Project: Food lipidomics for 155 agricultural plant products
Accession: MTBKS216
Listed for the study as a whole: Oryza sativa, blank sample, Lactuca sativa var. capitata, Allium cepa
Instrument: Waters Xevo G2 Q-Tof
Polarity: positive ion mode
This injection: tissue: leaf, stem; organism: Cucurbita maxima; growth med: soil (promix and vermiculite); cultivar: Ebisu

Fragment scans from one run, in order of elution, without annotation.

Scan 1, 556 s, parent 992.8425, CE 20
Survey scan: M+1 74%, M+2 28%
107.083 ... 7.0, 109.096 ... 9.5, 121.100 ... 16.4, 123.110 ... 13.5, 123.116 ... 13.4,
135.115 ... 14.8, 135.122 ... 7.8, 137.133 ... 11.2, 147.118 ... 17.2, 149.125 ... 15.2,
149.136 ... 21.8, 151.078 ... 100.0, 161.131 ... 16.7, 163.146 ... 11.7, 175.147 ... 10.9,
187.148 ... 12.0, 189.163 ... 18.8, 201.163 ... 7.9, 203.180 ... 15.1, 215.180 ... 9.0,
229.112 ... 17.5, 229.125 ... 10.1, 253.200 ... 11.8, 255.214 ... 8.3, 271.169 ... 8.1,
309.254 ... 7.7, 747.612 ... 51.1, 748.610 ... 27.1

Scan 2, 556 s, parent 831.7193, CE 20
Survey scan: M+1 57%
135.131 ... 5.0, 151.075 ... 100.0, 152.079 ... 18.8, 163.144 ... 4.3, 165.091 ... 12.8,
167.066 ... 4.5, 168.076 ... 5.8, 177.089 ... 17.6, 191.108 ... 17.7, 205.116 ... 13.1,
205.128 ... 21.6, 206.130 ... 6.0, 219.129 ... 18.6, 219.147 ... 5.0, 300.139 ... 4.1,
342.327 ... 4.7, 397.344 ... 4.2, 400.357 ... 15.6, 400.375 ... 7.6, 401.368 ... 5.7,
402.280 ... 5.5, 415.345 ... 55.3, 415.365 ... 44.5, 416.362 ... 64.9, 431.354 ... 15.9,
432.354 ... 6.9

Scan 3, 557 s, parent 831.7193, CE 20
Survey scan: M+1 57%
135.077 ... 21.7, 151.075 ... 87.1, 152.077 ... 4.3, 161.102 ... 4.5, 165.086 ... 4.7,
166.098 ... 4.8, 175.108 ... 4.7, 177.093 ... 20.4, 187.109 ... 4.5, 191.106 ... 19.6,
191.117 ... 10.2, 205.116 ... 15.1, 205.125 ... 7.2, 219.144 ... 4.5, 299.133 ... 15.7,
313.118 ... 4.8, 400.385 ... 8.0, 415.353 ... 100.0, 416.360 ... 39.3, 417.343 ... 5.9,
431.347 ... 8.5, 431.380 ... 7.5, 433.317 ... 10.1, 831.727 ... 43.3

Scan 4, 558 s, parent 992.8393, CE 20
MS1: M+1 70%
107.076 ... 25.4, 109.093 ... 35.7, 109.101 ... 40.3, 121.098 ... 20.2, 123.116 ... 24.3,
135.115 ... 41.3, 147.114 ... 23.0, 149.129 ... 24.6, 149.137 ... 29.3, 151.067 ... 25.5,
151.075 ... 100.0, 151.083 ... 41.4, 151.155 ... 16.5, 152.083 ... 16.9, 159.113 ... 18.2,
163.149 ... 15.5, 164.154 ... 15.2, 173.133 ... 24.8, 175.152 ... 22.0, 177.164 ... 17.5,
191.100 ... 18.9, 203.178 ... 21.1, 215.174 ... 23.8, 217.200 ... 47.6, 229.119 ... 21.7,
231.145 ... 22.8, 391.244 ... 18.3, 747.604 ... 51.0

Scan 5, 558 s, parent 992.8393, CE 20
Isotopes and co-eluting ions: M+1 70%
107.083 ... 28.1, 121.101 ... 15.6, 123.114 ... 7.7, 133.105 ... 7.0, 135.117 ... 13.7,
147.110 ... 44.1, 147.120 ... 7.3, 149.136 ... 21.3, 151.076 ... 100.0, 159.116 ... 15.3,
161.136 ... 18.1, 163.144 ... 8.4, 173.137 ... 6.8, 175.149 ... 16.0, 177.163 ... 18.8,
187.145 ... 34.6, 191.102 ... 7.6, 191.185 ... 6.9, 201.165 ... 20.8, 209.136 ... 7.8,
215.178 ... 9.0, 219.134 ... 8.9, 229.124 ... 28.9, 436.346 ... 9.2, 609.434 ... 13.1,
747.601 ... 38.3, 748.606 ... 23.4, 992.842 ... 8.3

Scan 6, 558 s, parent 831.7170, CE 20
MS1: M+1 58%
123.113 ... 4.2, 135.086 ... 5.6, 151.076 ... 45.1, 167.076 ... 5.0, 175.105 ... 4.7,
177.094 ... 11.4, 191.103 ... 8.9, 191.116 ... 10.4, 205.121 ... 8.7, 206.121 ... 4.5,
388.337 ... 5.0, 400.374 ... 7.3, 415.361 ... 100.0, 416.356 ... 19.8, 416.379 ... 6.5,
431.341 ... 6.7, 431.360 ... 5.8, 831.721 ... 41.2

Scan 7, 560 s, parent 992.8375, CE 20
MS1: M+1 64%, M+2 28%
109.100 ... 11.2, 121.099 ... 8.5, 135.111 ... 9.0, 148.115 ... 8.1, 149.134 ... 35.1,
151.078 ... 100.0, 152.079 ... 10.5, 159.121 ... 11.3, 161.137 ... 27.6, 163.152 ... 16.5,
165.098 ... 9.2, 187.142 ... 13.1, 189.159 ... 10.9, 203.118 ... 10.9, 229.120 ... 25.9,
243.137 ... 13.2, 269.235 ... 8.8, 271.259 ... 8.6, 285.253 ... 9.0, 315.303 ... 8.4,
321.185 ... 12.4, 351.242 ... 11.5, 462.424 ... 8.6, 529.386 ... 10.2, 747.593 ... 28.4,
747.635 ... 14.0, 748.599 ... 29.1, 992.830 ... 11.2

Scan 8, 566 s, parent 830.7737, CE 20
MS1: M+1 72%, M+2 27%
101.908 ... 12.7, 107.085 ... 53.8, 109.105 ... 16.3, 119.090 ... 16.4, 121.106 ... 56.5,
123.116 ... 39.4, 133.101 ... 16.9, 135.120 ... 25.5, 145.091 ... 11.5, 147.119 ... 13.0,
149.132 ... 54.1, 161.139 ... 16.9, 168.143 ... 22.0, 177.172 ... 12.4, 178.175 ... 13.6,
186.788 ... 26.5, 189.168 ... 14.4, 191.180 ... 16.2, 201.172 ... 49.8, 203.180 ... 12.7,
215.855 ... 16.5, 255.207 ... 13.8, 353.337 ... 11.3, 393.360 ... 100.0, 502.444 ... 21.6,
613.557 ... 18.9, 614.569 ... 13.3, 630.574 ... 13.8

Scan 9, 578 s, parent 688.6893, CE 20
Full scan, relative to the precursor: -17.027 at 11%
107.090 ... 10.4, 109.094 ... 99.5, 109.109 ... 15.3, 117.070 ... 10.6, 121.099 ... 14.8,
123.105 ... 11.3, 123.115 ... 16.6, 131.087 ... 13.0, 132.119 ... 22.3, 135.120 ... 12.2,
146.113 ... 10.4, 161.136 ... 12.2, 179.140 ... 11.7, 187.149 ... 8.8, 201.169 ... 18.4,
214.868 ... 17.6, 243.204 ... 12.2, 261.220 ... 39.3, 261.233 ... 21.6, 279.227 ... 16.6,
317.263 ... 8.8, 347.092 ... 8.5, 573.469 ... 18.9, 573.507 ... 12.7, 575.491 ... 10.6,
576.499 ... 19.4, 671.667 ... 100.0, 672.670 ... 16.8

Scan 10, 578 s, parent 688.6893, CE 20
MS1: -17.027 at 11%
107.088 ... 13.5, 109.103 ... 100.0, 110.109 ... 16.3, 123.100 ... 11.5, 123.122 ... 45.3,
137.130 ... 37.2, 146.109 ... 13.5, 152.119 ... 11.8, 165.124 ... 36.5, 169.119 ... 17.3,
177.164 ... 15.4, 181.160 ... 10.4, 191.142 ... 15.9, 210.154 ... 11.5, 223.166 ... 10.7,
224.173 ... 28.3, 243.216 ... 18.1, 261.213 ... 10.7, 279.223 ... 23.2, 279.234 ... 17.1,
573.490 ... 50.1, 574.499 ... 12.1, 575.498 ... 10.8, 576.518 ... 12.6, 671.637 ... 20.2,
671.674 ... 34.5, 672.672 ... 52.6, 673.653 ... 17.0

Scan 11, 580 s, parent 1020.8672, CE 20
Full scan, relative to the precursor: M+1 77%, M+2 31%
107.084 ... 8.8, 109.107 ... 13.0, 121.101 ... 8.2, 123.119 ... 16.1, 133.106 ... 15.7,
135.105 ... 13.7, 135.122 ... 12.6, 137.132 ... 14.5, 147.117 ... 8.9, 151.074 ... 100.0,
187.143 ... 8.1, 189.099 ... 8.0, 189.157 ... 11.4, 191.113 ... 9.6, 191.187 ... 13.4,
201.167 ... 9.2, 203.186 ... 9.1, 215.190 ... 9.2, 229.198 ... 11.6, 238.169 ... 22.7,
243.213 ... 7.4, 246.228 ... 11.9, 260.165 ... 37.1, 311.269 ... 7.5, 417.261 ... 16.4,
747.604 ... 35.4, 748.590 ... 11.0, 749.623 ... 9.0

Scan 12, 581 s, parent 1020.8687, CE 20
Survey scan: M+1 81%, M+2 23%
109.100 ... 38.0, 109.107 ... 18.3, 121.099 ... 18.0, 123.120 ... 30.9, 133.101 ... 22.7,
135.117 ... 50.8, 137.135 ... 28.5, 145.104 ... 21.2, 149.128 ... 28.3, 151.077 ... 100.0,
163.083 ... 16.4, 163.153 ... 16.5, 173.132 ... 30.9, 175.150 ... 43.5, 177.164 ... 33.6,
189.160 ... 45.1, 201.162 ... 19.6, 203.109 ... 17.6, 203.180 ... 23.2, 239.168 ... 21.2,
243.216 ... 29.1, 257.222 ... 21.4, 283.245 ... 25.8, 419.364 ... 19.7, 462.384 ... 17.2,
747.574 ... 27.4, 747.621 ... 66.4, 748.608 ... 75.2
